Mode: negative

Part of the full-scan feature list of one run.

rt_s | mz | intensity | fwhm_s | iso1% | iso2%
551 | 174.857 | 2.3e1 | 16 | - | -
551 | 264.816 | 1.5e1 | 15 | - | -
551 | 204.881 | 1.4e1 | 6 | - | -
551 | 349.192 | 1.4e1 | 17 | - | -
551 | 186.883 | 1.4e1 | 12 | - | -
551 | 104.925 | 1.4e1 | 16 | - | -
551 | 557.635 | 1.3e1 | 6 | - | -
551 | 180.936 | 1.3e1 | 18 | - | -
552 | 531.700 | 2.2e1 | 7 | - | -
552 | 646.609 | 1.3e1 | 12 | - | -
552 | 201.883 | 1.3e1 | 11 | - | -
552 | 707.522 | 9.4e0 | 6 | - | -
553 | 145.894 | 2.0e1 | 8 | - | -
554 | 236.096 | 2.9e1 | 17 | - | -
554 | 299.770 | 2.1e1 | 8 | - | -
554 | 208.862 | 8.1e0 | 9 | - | -
556 | 481.674 | 1.3e1 | 9 | - | -
556 | 321.743 | 1.1e1 | 5 | - | -
557 | 142.888 | 2.5e1 | 4 | - | -
557 | 102.960 | 1.8e1 | 7 | - | -
557 | 255.833 | 1.1e1 | 5 | - | -
557 | 563.631 | 9.1e0 | 9 | - | -
558 | 190.877 | 2.2e1 | 7 | - | -
558 | 401.798 | 2.2e1 | 7 | - | -
558 | 312.767 | 1.5e1 | 9 | - | -
558 | 638.596 | 1.4e1 | 6 | - | -
559 | 298.788 | 2.4e1 | 6 | - | -
559 | 453.675 | 1.2e1 | 7 | - | -
559 | 241.858 | 1.0e1 | 6 | - | -
560 | 322.746 | 2.2e1 | 10 | - | -
560 | 182.929 | 1.1e1 | 6 | - | -
560 | 484.647 | 9.1e0 | 10 | - | -
560 | 632.575 | 7.1e0 | 9 | - | -
561 | 299.780 | 1.6e1 | 6 | - | -
561 | 366.705 | 1.5e1 | 6 | - | -
561 | 440.699 | 1.2e1 | 8 | - | -
562 | 390.785 | 1.5e1 | 10 | - | -
562 | 250.857 | 1.0e1 | 11 | - | -
562 | 226.817 | 8.2e0 | 9 | - | -
562 | 628.551 | 7.1e0 | 8 | - | -
563 | 214.824 | 1.2e1 | 7 | - | -
563 | 160.929 | 9.3e0 | 11 | - | -
564 | 494.723 | 2.0e1 | 7 | - | -
564 | 260.811 | 1.8e1 | 13 | - | -
564 | 365.705 | 1.1e1 | 6 | - | -
564 | 346.776 | 9.4e0 | 9 | - | -
564 | 495.748 | 6.1e0 | 6 | - | -
565 | 243.848 | 2.9e1 | 5 | - | -
565 | 184.882 | 1.7e1 | 13 | - | -
565 | 158.928 | 8.6e0 | 7 | - | -
566 | 250.932 | 1.8e1 | 21 | - | -
566 | 192.879 | 1.4e1 | 4 | - | -
566 | 294.791 | 1.2e1 | 8 | - | -
566 | 710.520 | 8.1e0 | 7 | - | -
567 | 204.878 | 2.3e1 | 18 | - | -
567 | 256.818 | 2.1e1 | 5 | - | -
567 | 217.820 | 1.5e1 | 8 | - | -
567 | 533.694 | 1.4e1 | 9 | - | -
568 | 344.845 | 3.0e1 | 10 | - | -
568 | 220.823 | 2.5e1 | 7 | - | -
568 | 299.783 | 2.1e1 | 6 | - | -
568 | 236.866 | 1.9e1 | 8 | - | -
568 | 178.842 | 1.7e1 | 9 | - | -
568 | 219.818 | 1.6e1 | 10 | - | -
568 | 182.926 | 9.8e0 | 10 | - | -
568 | 129.928 | 9.3e0 | 15 | - | -
568 | 311.737 | 6.1e0 | 9 | - | -
569 | 429.787 | 3.3e1 | 22 | - | -
569 | 102.931 | 2.7e1 | 34 | - | -
569 | 174.893 | 1.5e1 | 9 | - | -
569 | 229.820 | 9.1e0 | 12 | - | -
570 | 258.810 | 2.3e1 | 11 | - | -
570 | 142.890 | 1.9e1 | 13 | - | -
570 | 216.820 | 1.4e1 | 9 | - | -
570 | 123.965 | 9.1e0 | 14 | - | -
570 | 441.659 | 8.1e0 | 8 | - | -
571 | 364.719 | 2.6e1 | 8 | - | -
571 | 296.782 | 1.7e1 | 10 | - | -
571 | 305.848 | 9.1e0 | 10 | - | -
572 | 303.769 | 2.7e1 | 8 | - | -
572 | 342.839 | 2.4e1 | 8 | - | -
572 | 192.884 | 1.2e1 | 7 | - | -
572 | 235.803 | 8.1e0 | 7 | - | -
573 | 306.775 | 3.3e1 | 7 | - | -
573 | 322.742 | 2.9e1 | 8 | - | -
573 | 100.928 | 2.6e1 | 51 | - | -
573 | 174.858 | 2.6e1 | 24 | - | -
573 | 310.773 | 2.3e1 | 10 | - | -
573 | 176.853 | 1.7e1 | 16 | - | -
573 | 236.861 | 1.7e1 | 11 | - | -
574 | 244.842 | 2.5e1 | 6 | - | -
574 | 146.926 | 2.2e1 | 7 | - | -
574 | 186.882 | 1.1e1 | 9 | - | -
574 | 292.779 | 9.7e0 | 10 | - | -
575 | 319.752 | 1.6e1 | 15 | - | -
575 | 321.742 | 1.4e1 | 6 | - | -
576 | 368.960 | 2.8e1 | 10 | - | -
576 | 430.787 | 1.4e1 | 8 | - | -
576 | 118.923 | 9.6e0 | 19 | - | -
578 | 242.852 | 1.9e1 | 9 | - | -
578 | 264.808 | 1.5e1 | 6 | - | -
578 | 316.748 | 1.5e1 | 8 | - | -
578 | 246.926 | 1.4e1 | 8 | - | -
578 | 234.860 | 1.0e1 | 6 | - | -
579 | 310.767 | 3.2e1 | 4 | - | -
579 | 418.776 | 2.1e1 | 19 | - | -
580 | 142.892 | 2.4e1 | 7 | - | -
580 | 259.811 | 1.8e1 | 13 | - | -
581 | 260.809 | 2.6e1 | 7 | - | -
581 | 174.888 | 1.4e1 | 5 | - | -
581 | 403.689 | 1.2e1 | 16 | - | -
581 | 158.933 | 1.2e1 | 18 | - | -
581 | 123.962 | 1.1e1 | 9 | - | -
581 | 402.798 | 1.0e1 | 9 | - | -
582 | 340.846 | 2.6e1 | 22 | - | -
582 | 344.850 | 2.5e1 | 10 | - | -
582 | 301.776 | 1.9e1 | 10 | - | -
583 | 307.766 | 2.6e1 | 10 | - | -
583 | 310.774 | 2.3e1 | 9 | - | -
583 | 243.851 | 1.9e1 | 17 | - | -
583 | 316.855 | 1.5e1 | 7 | - | -
583 | 102.965 | 1.2e1 | 11 | - | -
584 | 270.855 | 3.6e1 | 22 | - | -
584 | 342.842 | 2.7e1 | 9 | - | -
584 | 190.882 | 2.6e1 | 23 | - | -
584 | 340.842 | 2.5e1 | 14 | - | -
585 | 145.895 | 2.1e1 | 26 | - | -
585 | 368.957 | 1.6e1 | 6 | - | -
585 | 633.579 | 1.6e1 | 8 | - | -
585 | 261.816 | 1.6e1 | 15 | - | -
585 | 250.859 | 1.0e1 | 8 | - | -
586 | 258.817 | 2.2e1 | 11 | - | -
586 | 218.818 | 2.0e1 | 23 | - | -
586 | 301.771 | 1.9e1 | 6 | - | -
586 | 188.878 | 1.9e1 | 5 | - | -
586 | 136.886 | 1.1e1 | 18 | - | -
587 | 187.880 | 1.7e1 | 8 | - | -
587 | 362.741 | 1.3e1 | 5 | - | -
587 | 510.628 | 1.1e1 | 9 | - | -
587 | 348.817 | 9.1e0 | 4 | - | -
587 | 134.889 | 8.1e0 | 10 | - | -
588 | 219.819 | 1.3e1 | 8 | - | -
588 | 475.791 | 7.9e0 | 12 | - | -
588 | 587.634 | 7.1e0 | 13 | - | -
589 | 262.809 | 2.2e1 | 5 | - | -
589 | 529.694 | 1.9e1 | 7 | - | -
589 | 488.770 | 1.3e1 | 10 | - | -
589 | 670.576 | 1.1e1 | 7 | - | -
590 | 306.774 | 3.5e1 | 17 | - | -
590 | 390.786 | 1.5e1 | 9 | - | -
590 | 198.890 | 1.3e1 | 12 | - | -
591 | 142.885 | 2.4e1 | 11 | - | -
591 | 146.926 | 1.9e1 | 12 | - | -
592 | 531.695 | 2.3e1 | 6 | - | -
592 | 259.816 | 1.9e1 | 8 | - | -
592 | 219.856 | 9.1e0 | 12 | - | -
593 | 256.822 | 2.6e1 | 7 | - | -
593 | 318.746 | 2.3e1 | 20 | - | -
593 | 298.784 | 2.1e1 | 13 | - | -
593 | 104.926 | 1.0e1 | 9 | - | -
593 | 652.645 | 6.1e0 | 8 | - | -
594 | 142.891 | 1.9e1 | 13 | - | -
594 | 214.820 | 1.4e1 | 14 | - | -
594 | 317.766 | 1.3e1 | 6 | - | -
595 | 222.817 | 2.0e1 | 3 | - | -
596 | 244.847 | 2.6e1 | 12 | - | -
596 | 296.785 | 2.1e1 | 11 | - | -
596 | 102.961 | 1.6e1 | 12 | - | -
596 | 382.764 | 7.1e0 | 8 | - | -
597 | 250.934 | 1.1e1 | 15 | - | -
597 | 243.806 | 9.6e0 | 7 | - | -
598 | 143.891 | 3.0e1 | 14 | - | -
598 | 586.591 | 1.4e1 | 8 | - | -
598 | 564.683 | 1.3e1 | 9 | - | -
598 | 402.699 | 1.2e1 | 7 | - | -
598 | 181.885 | 7.1e0 | 19 | - | -
599 | 256.824 | 3.2e1 | 11 | - | -
599 | 342.845 | 2.4e1 | 11 | - | -
599 | 188.878 | 1.3e1 | 14 | - | -
599 | 271.855 | 1.0e1 | 12 | - | -
599 | 627.630 | 1.0e1 | 7 | - | -
600 | 117.923 | 1.7e1 | 23 | - | -
600 | 324.739 | 1.4e1 | 15 | - | -
600 | 250.856 | 1.1e1 | 8 | - | -
601 | 240.855 | 3.3e1 | 24 | - | -
601 | 202.888 | 2.8e1 | 4 | - | -
601 | 496.721 | 1.9e1 | 7 | - | -
601 | 629.583 | 1.1e1 | 7 | - | -
601 | 118.923 | 1.1e1 | 15 | - | -
601 | 186.885 | 9.1e0 | 5 | - | -
603 | 260.810 | 2.7e1 | 8 | - | -
603 | 494.708 | 1.9e1 | 9 | - | -
603 | 184.883 | 1.8e1 | 31 | - | -
603 | 114.936 | 8.8e0 | 7 | - | -
604 | 301.769 | 2.3e1 | 6 | - | -
605 | 270.853 | 2.7e1 | 4 | - | -
605 | 246.843 | 2.7e1 | 8 | - | -
605 | 320.742 | 2.3e1 | 11 | - | -
605 | 606.620 | 1.0e1 | 8 | - | -
605 | 721.525 | 7.1e0 | 7 | - | -
